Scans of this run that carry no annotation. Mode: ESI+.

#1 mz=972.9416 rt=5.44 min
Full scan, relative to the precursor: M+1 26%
808.969(999) | 890.942(920) | 726.944(638) | 644.924(573) | 972.953(352) | 890.992(334) | 268.998(155) | 849.963(155) | 931.929(155) | 808.881(152) | 562.901(103) | 562.938(103) | 767.932(103) | 849.910(103)

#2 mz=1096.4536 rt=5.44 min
269.001(999) | 843.000(999) | 1014.416(999) | 1014.497(999) | 1014.537(999) | 1055.457(999) | 268.978(500) | 284.972(500) | 515.003(500) | 613.005(500) | 843.041(500) | 890.925(500) | 890.951(500) | 931.899(500)

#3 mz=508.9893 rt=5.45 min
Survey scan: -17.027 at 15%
262.976(999) | 344.993(602) | 104.994(401) | 181.018(401) | 284.989(401) | 345.024(401) | 128.967(201) | 202.996(201) | 366.999(201)

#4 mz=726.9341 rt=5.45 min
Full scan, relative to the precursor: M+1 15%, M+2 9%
480.916(999) | 562.928(842) | 398.919(726) | 316.930(528) | 644.921(232) | 268.994(213) | 292.965(170) | 644.964(169) | 104.994(128) | 128.951(85) | 186.989(85) | 187.005(43) | 300.951(43) | 351.001(43)

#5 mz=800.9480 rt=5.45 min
472.931(999) | 554.928(993) | 292.967(749) | 308.936(749) | 390.935(749) | 538.973(749) | 636.956(749) | 186.993(500) | 374.959(500) | 456.946(500) | 456.964(500) | 538.940(500) | 636.917(500) | 104.994(250)

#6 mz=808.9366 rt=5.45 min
644.939(999) | 562.914(694) | 480.950(391) | 726.944(267) | 316.920(145) | 128.954(97) | 269.010(97) | 398.911(97) | 186.993(48) | 398.953(48) | 642.942(48) | 645.021(48) | 685.946(48)

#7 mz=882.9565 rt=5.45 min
636.973(999) | 636.948(764) | 554.928(577) | 718.931(577) | 620.970(464) | 800.955(464) | 456.949(348) | 702.936(348) | 702.951(348) | 268.987(232) | 269.012(232) | 472.937(232) | 538.931(232) | 538.976(232)

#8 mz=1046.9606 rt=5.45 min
882.932(999) | 882.991(960) | 964.974(949) | 800.943(819) | 718.946(670) | 964.930(593) | 866.996(379) | 268.994(284) | 702.958(284) | 702.980(284) | 784.973(284) | 948.960(284) | 1046.956(284) | 801.035(282)

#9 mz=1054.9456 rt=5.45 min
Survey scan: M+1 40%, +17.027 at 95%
890.976(999) | 972.948(903) | 808.945(540) | 1054.941(451) | 726.952(288) | 726.929(238) | 849.951(141) | 931.899(141) | 1013.955(141) | 891.030(139) | 973.036(139) | 931.929(106) | 931.959(106) | 104.998(71)

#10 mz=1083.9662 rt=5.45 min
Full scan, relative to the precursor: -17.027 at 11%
960.980(999) | 919.974(643) | 960.949(508) | 269.010(414) | 1042.936(379) | 1001.941(378) | 1001.977(378) | 919.914(302) | 920.016(302) | 961.006(302) | 515.016(228) | 837.957(228) | 878.945(228) | 878.974(228)

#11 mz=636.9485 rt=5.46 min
308.931(999) | 144.926(946) | 104.991(418) | 268.998(418) | 292.953(418) | 186.995(279) | 226.978(279) | 390.944(279) | 390.982(279) | 227.018(139) | 270.004(139) | 309.015(139) | 330.023(139) | 374.951(139)

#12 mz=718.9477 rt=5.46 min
308.938(999) | 390.941(498) | 472.937(498) | 554.938(498) | 144.924(373) | 292.960(373) | 456.966(373) | 472.959(373) | 538.966(373) | 268.996(249) | 374.973(249) | 456.945(249) | 554.964(249) | 128.946(125)

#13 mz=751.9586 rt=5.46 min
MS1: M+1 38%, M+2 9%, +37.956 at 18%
186.999(999) | 186.985(749) | 268.991(749) | 269.017(749) | 202.962(500) | 284.965(500) | 284.979(500) | 342.058(500) | 432.997(500) | 726.921(500) | 104.985(250) | 104.992(250) | 120.964(250) | 292.957(250)

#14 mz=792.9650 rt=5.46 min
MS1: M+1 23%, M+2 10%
186.991(999) | 269.005(749) | 284.972(749) | 202.966(500) | 300.951(250) | 300.965(250) | 350.991(250) | 448.969(250) | 448.999(250) | 464.974(250) | 465.089(250) | 486.978(250) | 530.971(250) | 568.958(250)

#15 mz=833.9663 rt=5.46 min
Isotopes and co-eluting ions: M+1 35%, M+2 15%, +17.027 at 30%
268.996(999) | 202.972(599) | 284.982(599) | 186.999(200) | 202.960(200) | 390.932(200) | 538.970(200) | 586.855(200) | 586.909(200) | 587.890(200) | 609.999(200) | 669.855(200) | 669.895(200) | 669.925(200)

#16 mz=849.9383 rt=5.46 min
726.948(999) | 269.003(666) | 269.017(666) | 292.965(666) | 603.951(666) | 685.902(666) | 685.946(666) | 726.918(666) | 726.967(666) | 767.951(666) | 104.991(333) | 432.994(333) | 522.027(333) | 644.917(333)

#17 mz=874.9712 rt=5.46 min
284.982(999) | 268.996(749) | 530.987(749) | 187.003(500) | 202.968(500) | 448.981(500) | 464.955(500) | 530.945(500) | 546.959(500) | 628.973(500) | 120.959(250) | 186.987(250) | 269.014(250) | 366.980(250)

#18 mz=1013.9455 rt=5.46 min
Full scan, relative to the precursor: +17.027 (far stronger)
808.969(999) | 849.971(999) | 890.900(993) | 890.946(993) | 931.929(993) | 849.946(749) | 890.980(749) | 972.939(749) | 186.995(500) | 268.991(500) | 269.014(500) | 808.993(500) | 849.901(500) | 931.890(500)

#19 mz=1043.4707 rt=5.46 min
268.994(999) | 879.478(489) | 837.944(367) | 838.518(367) | 879.511(367) | 920.510(367) | 961.472(367) | 961.506(367) | 186.991(245) | 270.002(245) | 432.979(245) | 837.989(245) | 838.441(245) | 878.982(245)

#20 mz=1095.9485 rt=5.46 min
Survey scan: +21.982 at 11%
1013.959(999) | 1013.991(999) | 931.920(803) | 1054.959(803) | 972.935(798) | 1013.892(602) | 268.989(401) | 269.010(401) | 931.886(401) | 931.968(401) | 972.992(401) | 973.448(401) | 1055.005(401) | 1055.475(401)

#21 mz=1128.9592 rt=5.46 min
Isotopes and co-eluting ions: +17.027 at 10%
964.921(999) | 964.987(959) | 882.965(547) | 949.003(466) | 882.999(376) | 1046.919(376) | 965.030(374) | 784.996(227) | 800.935(227) | 866.975(227) | 948.946(227) | 1030.989(227) | 1128.971(227) | 718.908(151)

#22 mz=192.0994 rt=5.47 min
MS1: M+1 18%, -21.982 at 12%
84.078(999)

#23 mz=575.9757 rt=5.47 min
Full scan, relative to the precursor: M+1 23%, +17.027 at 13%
292.965(999) | 186.991(799) | 128.954(599) | 292.950(599) | 456.945(599) | 456.982(599) | 104.989(400) | 202.972(400) | 268.996(400) | 308.931(400) | 374.959(400) | 412.031(400) | 120.961(200) | 187.012(200)

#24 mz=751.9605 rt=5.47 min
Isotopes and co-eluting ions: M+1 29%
186.993(999) | 202.978(999) | 268.994(999) | 120.961(500) | 187.007(500) | 269.992(500) | 284.982(500) | 292.972(500) | 342.037(500) | 456.948(500) | 636.923(500) | 644.956(500) | 660.920(500) | 726.914(500)

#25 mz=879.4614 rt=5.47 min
269.007(999) | 186.987(256) | 104.988(192) | 187.003(192) | 270.013(128) | 292.955(128) | 374.946(128) | 374.978(128) | 515.003(128) | 673.950(128) | 715.449(128) | 832.940(128) | 269.026(127) | 128.954(64)

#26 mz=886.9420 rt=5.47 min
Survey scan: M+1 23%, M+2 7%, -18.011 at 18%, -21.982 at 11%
186.999(999) | 269.005(666) | 433.014(666) | 202.954(333) | 284.960(333) | 620.945(333) | 640.951(333) | 722.956(333) | 763.911(333) | 804.989(333) | 857.336(333)

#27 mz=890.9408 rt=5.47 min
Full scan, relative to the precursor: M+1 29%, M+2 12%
726.918(999) | 644.917(732) | 808.949(451) | 562.934(385) | 767.948(158) | 268.987(126) | 269.000(126) | 480.916(126) | 767.920(126) | 480.935(95) | 890.942(95) | 104.997(63) | 186.995(63) | 685.917(63)

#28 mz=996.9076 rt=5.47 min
914.891(999) | 914.925(865) | 832.892(663) | 996.907(498) | 914.853(494) | 268.989(332) | 668.874(332) | 750.874(332) | 750.897(332) | 832.851(332) | 873.944(332) | 586.845(166) | 668.899(166) | 668.921(166)

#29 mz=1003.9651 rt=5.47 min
268.998(999) | 515.009(999) | 187.001(666) | 758.034(666) | 840.000(666) | 840.032(666) | 902.995(666) | 432.994(333) | 433.023(333) | 676.042(333) | 779.981(333) | 861.922(333) | 921.952(333) | 922.042(333)

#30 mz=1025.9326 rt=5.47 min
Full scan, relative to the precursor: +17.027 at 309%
943.901(999) | 943.932(749) | 698.023(500) | 861.905(500) | 861.955(500) | 861.996(500) | 902.902(500) | 902.940(500) | 943.988(500) | 984.937(500) | 268.984(250) | 284.951(250) | 433.000(250) | 448.978(250)

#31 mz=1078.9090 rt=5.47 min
996.907(999) | 996.867(691) | 914.942(657) | 914.900(525) | 268.998(396) | 832.904(396) | 832.949(396) | 914.853(396) | 186.997(264) | 269.019(264) | 750.890(264) | 955.928(264) | 996.828(264) | 1037.909(264)

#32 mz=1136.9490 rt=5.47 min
1054.946(999) | 972.952(860) | 1136.960(634) | 890.925(379) | 808.941(191) | 1013.915(143) | 1013.950(143) | 1095.939(143) | 726.902(95) | 726.952(95) | 808.901(95) | 891.005(95) | 1055.178(95) | 1095.972(95)

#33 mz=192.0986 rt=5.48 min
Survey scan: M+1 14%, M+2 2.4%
62.978(999)

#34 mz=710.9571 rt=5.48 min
186.993(999) | 268.987(999) | 268.998(999) | 284.984(749) | 120.970(500) | 269.014(500) | 284.963(500) | 300.949(500) | 448.973(500) | 464.944(500) | 660.903(500) | 104.988(250) | 128.952(250) | 187.005(250)

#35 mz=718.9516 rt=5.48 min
308.936(999) | 390.947(519) | 554.912(415) | 292.953(311) | 374.951(311) | 390.919(311) | 456.970(311) | 472.938(311) | 554.935(311) | 128.949(208) | 374.976(208) | 456.982(208) | 472.962(208) | 554.951(208)

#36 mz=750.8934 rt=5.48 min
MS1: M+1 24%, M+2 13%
586.906(999) | 504.890(826) | 586.872(726) | 668.878(454) | 422.864(340) | 268.991(227) | 269.005(227) | 422.878(227) | 504.928(227) | 668.925(227) | 104.992(113) | 128.943(113) | 128.957(113) | 186.986(113)

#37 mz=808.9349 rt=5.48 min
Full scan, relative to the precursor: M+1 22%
644.914(999) | 562.945(997) | 480.941(886) | 726.937(362) | 726.922(312) | 398.919(192) | 268.994(144) | 316.912(144) | 685.943(144) | 128.946(96) | 186.991(96) | 292.953(96) | 316.932(96) | 808.945(96)

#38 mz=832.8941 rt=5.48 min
668.900(999) | 750.894(853) | 504.881(682) | 586.866(678) | 504.897(512) | 186.987(341) | 750.863(341) | 750.960(341) | 269.001(171) | 504.919(171) | 586.930(171) | 656.967(171)

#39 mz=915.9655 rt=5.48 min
284.979(999) | 268.994(799) | 751.892(599) | 202.964(400) | 269.005(400) | 448.973(400) | 515.003(400) | 833.919(400) | 833.988(400) | 186.986(200) | 351.009(200) | 432.994(200) | 433.012(200) | 448.949(200)

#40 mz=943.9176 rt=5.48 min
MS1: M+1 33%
779.926(999) | 820.943(999) | 861.943(999) | 268.989(666) | 269.010(666) | 616.039(666) | 779.938(666) | 820.895(666) | 820.911(666) | 186.987(333) | 284.963(333) | 514.994(333) | 534.036(333) | 615.973(333)

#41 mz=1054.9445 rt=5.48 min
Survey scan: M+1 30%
972.944(999) | 890.951(884) | 1054.937(413) | 808.953(343) | 726.933(341) | 726.979(211) | 931.934(211) | 1013.960(170) | 1013.991(127) | 891.018(125) | 268.987(85) | 644.950(85) | 726.907(85) | 726.964(85)

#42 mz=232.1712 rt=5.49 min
232.173(999) | 161.089(505) | 160.086(177) | 119.041(89) | 133.092(89)

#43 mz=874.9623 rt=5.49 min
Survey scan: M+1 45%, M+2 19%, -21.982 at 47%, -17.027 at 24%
268.991(999) | 284.965(999) | 530.997(999) | 186.997(666) | 269.008(666) | 382.936(666) | 448.961(666) | 448.987(666) | 449.005(666) | 546.930(666) | 546.969(666) | 708.884(666) | 726.914(666) | 104.989(333)

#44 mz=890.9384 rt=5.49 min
726.937(999) | 644.925(708) | 808.941(457) | 562.928(350) | 269.001(198) | 644.975(168) | 767.921(162) | 480.929(161) | 767.956(130) | 809.009(128) | 767.975(97) | 890.934(97) | 104.988(65) | 186.984(65)

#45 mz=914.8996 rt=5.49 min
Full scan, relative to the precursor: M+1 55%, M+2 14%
750.917(999) | 832.917(968) | 668.882(803) | 750.883(803) | 832.876(803) | 750.944(641) | 791.906(484) | 269.008(323) | 586.862(323) | 791.870(323) | 832.848(323) | 105.988(161) | 186.984(161) | 268.982(161)

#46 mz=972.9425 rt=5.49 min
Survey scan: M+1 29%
890.955(999) | 808.945(870) | 890.913(776) | 726.929(647) | 644.935(269) | 849.955(222) | 726.986(218) | 269.003(204) | 849.910(193) | 972.948(154) | 186.995(116) | 562.925(116) | 767.964(116) | 849.992(116)

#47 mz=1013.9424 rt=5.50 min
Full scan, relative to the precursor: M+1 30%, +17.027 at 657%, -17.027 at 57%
269.001(999) | 890.938(994) | 849.943(799) | 931.917(799) | 268.987(599) | 891.001(599) | 931.942(599) | 932.470(599) | 972.927(599) | 187.003(400) | 808.917(400) | 808.969(400) | 849.979(400) | 973.448(400)

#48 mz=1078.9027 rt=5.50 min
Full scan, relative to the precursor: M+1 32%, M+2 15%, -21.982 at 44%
996.881(999) | 832.917(754) | 914.875(754) | 914.892(502) | 914.951(502) | 955.877(502) | 996.952(502) | 1018.964(502) | 1037.887(502) | 268.987(251) | 269.001(251) | 515.000(251) | 750.898(251) | 832.856(251)

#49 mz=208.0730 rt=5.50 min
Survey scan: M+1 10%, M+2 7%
208.091(999)

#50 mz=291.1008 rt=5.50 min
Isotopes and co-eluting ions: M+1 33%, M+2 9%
162.021(999) | 116.013(666) | 142.069(666) | 111.044(333) | 144.002(333) | 144.014(333) | 170.073(333) | 188.084(333) | 245.090(333) | 245.105(333)

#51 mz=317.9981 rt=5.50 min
153.989(999) | 109.936(108)

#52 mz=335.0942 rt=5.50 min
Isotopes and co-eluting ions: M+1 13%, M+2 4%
335.090(999) | 171.011(261) | 205.990(130) | 317.090(130)

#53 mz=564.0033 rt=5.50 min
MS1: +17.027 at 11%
317.997(999) | 235.991(387) | 153.989(244) | 128.955(183) | 186.989(183) | 316.917(183) | 317.924(183) | 202.968(122) | 268.998(122) | 128.946(61) | 187.001(61) | 284.984(61) | 316.900(61) | 338.954(61)

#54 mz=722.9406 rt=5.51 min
187.003(999) | 128.951(666) | 268.987(666) | 104.989(333) | 120.958(333) | 186.991(333) | 202.962(333) | 268.996(333) | 292.958(333) | 476.986(333) | 477.008(333) | 480.919(333) | 518.872(333)

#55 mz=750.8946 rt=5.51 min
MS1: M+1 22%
586.903(999) | 586.865(588) | 586.930(508) | 504.900(504) | 504.881(452) | 668.910(363) | 128.955(182) | 186.991(182) | 268.996(182) | 422.881(182) | 422.907(182) | 504.896(182) | 668.870(182) | 128.960(91)

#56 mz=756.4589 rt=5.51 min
269.003(999) | 128.954(422) | 186.999(422) | 104.992(282) | 188.007(282) | 586.879(282) | 750.932(282) | 269.999(141) | 292.972(141) | 432.994(141) | 456.970(141) | 644.928(141) | 668.921(141)

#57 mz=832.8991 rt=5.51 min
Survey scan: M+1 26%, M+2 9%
668.918(999) | 668.881(961) | 586.872(460) | 586.899(434) | 750.905(361) | 750.871(289) | 268.984(145) | 504.878(145) | 586.947(145) | 627.891(145) | 668.961(143) | 269.003(73) | 422.875(73) | 422.898(73)

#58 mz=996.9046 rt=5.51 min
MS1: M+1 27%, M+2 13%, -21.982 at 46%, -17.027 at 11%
914.892(999) | 832.888(765) | 750.913(615) | 914.938(611) | 750.867(461) | 832.864(461) | 832.957(461) | 833.010(461) | 750.844(307) | 832.843(307) | 873.903(307) | 914.785(307) | 955.885(307) | 268.996(154)

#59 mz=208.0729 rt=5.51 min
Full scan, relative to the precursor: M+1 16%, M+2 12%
208.067(999) | 208.083(500)

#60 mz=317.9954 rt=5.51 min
153.989(999) | 128.952(110)

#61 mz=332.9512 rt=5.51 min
128.952(999) | 84.958(62) | 144.928(62)

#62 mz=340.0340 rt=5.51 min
176.023(999) | 176.061(293) | 257.977(74)

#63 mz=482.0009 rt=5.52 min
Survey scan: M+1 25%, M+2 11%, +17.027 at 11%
153.994(999) | 235.998(738) | 128.957(330) | 128.947(248) | 316.937(248) | 186.991(165) | 316.922(165) | 317.919(165) | 318.007(165) | 234.900(83) | 235.929(83) | 317.941(83)

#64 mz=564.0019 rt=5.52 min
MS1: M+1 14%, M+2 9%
318.004(999) | 235.996(586) | 153.992(513) | 128.951(306) | 236.008(229) | 268.998(229) | 316.937(229) | 317.911(229) | 317.929(229) | 292.958(153) | 316.917(153) | 104.988(76) | 176.031(76) | 186.989(76)

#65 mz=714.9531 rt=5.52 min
268.998(999) | 186.997(845) | 128.954(520) | 104.991(312) | 292.958(312) | 128.965(208) | 292.972(208) | 644.900(208) | 128.940(104) | 292.938(104) | 350.991(104) | 444.900(104) | 480.919(104) | 491.143(104)

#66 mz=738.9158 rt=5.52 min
268.996(999) | 128.951(666) | 186.997(666) | 292.965(666) | 410.951(666) | 574.920(666) | 574.951(666) | 596.927(666) | 596.947(666) | 269.017(333) | 292.938(333) | 328.945(333) | 328.993(333) | 374.973(333)

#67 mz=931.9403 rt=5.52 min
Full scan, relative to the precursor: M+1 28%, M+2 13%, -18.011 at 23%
808.905(999) | 767.964(749) | 808.957(749) | 186.991(500) | 268.989(500) | 726.952(500) | 767.886(500) | 767.928(500) | 767.999(500) | 808.921(500) | 849.889(500) | 850.008(500) | 104.991(250) | 128.944(250)

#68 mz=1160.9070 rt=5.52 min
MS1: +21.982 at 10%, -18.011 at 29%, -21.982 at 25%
1160.914(999) | 996.859(846) | 1078.966(842) | 1078.910(673) | 996.903(508) | 1078.878(508) | 914.913(338) | 996.957(338) | 832.848(169) | 914.951(169) | 936.929(169) | 997.019(169) | 997.085(169) | 1037.882(169)

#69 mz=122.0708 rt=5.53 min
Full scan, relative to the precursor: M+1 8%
42.031(999)

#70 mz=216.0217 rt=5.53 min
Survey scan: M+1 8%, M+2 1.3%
134.021(999)

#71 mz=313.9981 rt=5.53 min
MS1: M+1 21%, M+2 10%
149.987(999) | 149.999(749) | 134.012(500) | 150.013(250)

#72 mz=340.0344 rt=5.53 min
176.025(999) | 142.950(77) | 176.061(76)

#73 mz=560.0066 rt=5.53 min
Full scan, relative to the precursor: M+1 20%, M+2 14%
149.990(999) | 314.002(465) | 134.016(374) | 284.972(280) | 298.033(280) | 128.960(187) | 231.991(187) | 285.029(187) | 202.954(93) | 216.014(93) | 231.976(93) | 269.003(93) | 285.008(93) | 298.006(93)

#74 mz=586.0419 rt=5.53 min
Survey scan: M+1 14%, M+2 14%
340.041(999) | 134.016(339) | 176.033(339) | 128.955(226) | 258.045(226) | 340.067(226) | 128.963(113) | 144.916(113) | 146.929(113) | 149.985(113) | 176.008(113) | 186.982(113) | 297.950(113) | 298.035(113)

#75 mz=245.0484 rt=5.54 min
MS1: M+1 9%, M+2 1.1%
134.018(999)

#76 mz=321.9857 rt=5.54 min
128.952(999) | 84.959(51)

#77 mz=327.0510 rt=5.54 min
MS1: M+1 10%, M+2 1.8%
134.020(999)

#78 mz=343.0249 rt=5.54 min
149.994(999) | 134.021(482) | 176.023(59)

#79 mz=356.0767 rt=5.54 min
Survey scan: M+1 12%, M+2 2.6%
134.018(999)

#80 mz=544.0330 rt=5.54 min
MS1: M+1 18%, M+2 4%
298.023(999) | 134.016(628) | 216.018(224) | 351.004(179) | 128.949(172) | 321.988(93) | 186.995(70) | 268.989(47) | 462.066(47)

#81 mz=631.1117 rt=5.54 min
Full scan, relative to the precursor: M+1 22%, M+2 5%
356.074(999) | 327.048(346) | 134.016(158) | 245.050(102) | 467.118(98) | 467.137(52) | 438.094(47)

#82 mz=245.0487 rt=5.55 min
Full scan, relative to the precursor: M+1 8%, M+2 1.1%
134.016(999)

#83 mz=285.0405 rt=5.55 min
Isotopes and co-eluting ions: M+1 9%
134.018(999) | 62.983(348) | 132.002(81) | 155.995(61)

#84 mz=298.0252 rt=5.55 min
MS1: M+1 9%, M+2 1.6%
134.020(999) | 142.948(42)

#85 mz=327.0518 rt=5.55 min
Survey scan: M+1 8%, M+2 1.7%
134.020(999)

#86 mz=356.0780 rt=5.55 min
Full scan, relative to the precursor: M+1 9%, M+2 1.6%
134.016(999)

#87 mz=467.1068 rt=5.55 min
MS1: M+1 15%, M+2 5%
134.016(999) | 245.050(872) | 356.079(502)

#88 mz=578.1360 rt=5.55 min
356.074(999) | 245.048(271) | 134.018(159)

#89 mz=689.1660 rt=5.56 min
356.077(999) | 578.142(241) | 467.118(230) | 689.174(51)

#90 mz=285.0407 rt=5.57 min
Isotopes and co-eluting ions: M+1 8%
134.020(999) | 62.980(533) | 136.048(429) | 132.005(95) | 156.000(95) | 112.959(71) | 154.056(71) | 156.013(48)

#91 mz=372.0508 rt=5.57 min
149.988(999) | 134.026(188)

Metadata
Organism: Homo sapiens
Instrument: ABI Sciex 6600 TripleTOF
Genotype: circLARP2 knockout
Material: Cultured cells
Strain: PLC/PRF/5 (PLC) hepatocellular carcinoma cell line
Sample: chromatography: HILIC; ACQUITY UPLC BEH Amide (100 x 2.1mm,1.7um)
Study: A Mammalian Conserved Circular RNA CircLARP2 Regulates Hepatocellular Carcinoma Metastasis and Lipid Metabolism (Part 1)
